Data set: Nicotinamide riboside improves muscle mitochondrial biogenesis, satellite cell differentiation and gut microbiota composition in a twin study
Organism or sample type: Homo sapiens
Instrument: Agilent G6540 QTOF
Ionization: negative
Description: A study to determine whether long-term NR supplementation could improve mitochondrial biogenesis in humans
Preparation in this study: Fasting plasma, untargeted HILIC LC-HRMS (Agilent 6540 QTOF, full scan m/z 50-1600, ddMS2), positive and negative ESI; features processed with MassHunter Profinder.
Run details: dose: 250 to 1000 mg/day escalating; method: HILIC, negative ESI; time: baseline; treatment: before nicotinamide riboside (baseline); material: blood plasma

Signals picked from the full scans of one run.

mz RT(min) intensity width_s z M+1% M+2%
419.060 0.53 4.4e3 2 - - -
657.001 0.53 1.5e3 24 - - -
687.003 0.53 1.3e3 50 - - -
187.007 0.54 8.0e4 2 1 9 -
153.019 0.54 3.7e3 2 - - -
382.997 0.54 1.9e3 23 - - -
412.987 0.54 1.6e3 4 - - -
617.004 0.54 1.4e3 15 - - -
172.992 0.55 3.2e4 2 - - -
239.092 0.55 5.8e3 2 - - -
245.049 0.55 5.4e3 2 - - -
466.999 0.55 1.3e3 6 - - -
367.159 0.58 4.9e4 2 1 23 -
737.339 0.58 3.4e4 2 1 38 -
735.325 0.58 2.7e4 2 1 44 -
978.989 0.58 1.6e3 3 - - -
369.174 0.59 3.8e4 2 1 19 4
178.881 0.59 4.9e3 6 - - -
783.391 0.59 3.0e3 2 - - -
397.206 0.60 8.3e3 2 - - -
180.878 0.60 2.7e3 6 - - -
212.002 0.63 2.2e4 2 - - -
446.996 0.63 1.7e3 5 - - -
378.995 0.64 1.6e3 7 - - -
836.576 0.65 1.9e3 2 - - -
487.001 0.65 1.5e3 3 - - -
284.995 0.65 1.4e3 6 - - -
400.994 0.65 1.4e3 22 - - -
291.001 0.65 1.3e3 10 - - -
348.994 0.65 1.3e3 23 - - -
850.561 0.66 2.1e4 2 1 56 -
854.591 0.66 8.0e3 2 1 47 22
390.998 0.66 2.5e3 10 - - -
376.990 0.66 2.2e3 16 - - -
440.998 0.66 2.0e3 7 - - -
812.578 0.66 1.7e3 2 - - -
436.992 0.66 1.5e3 13 - - -
546.999 0.66 1.5e3 30 - - -
274.996 0.66 1.5e3 10 - - -
599.001 0.66 1.3e3 15 - - -
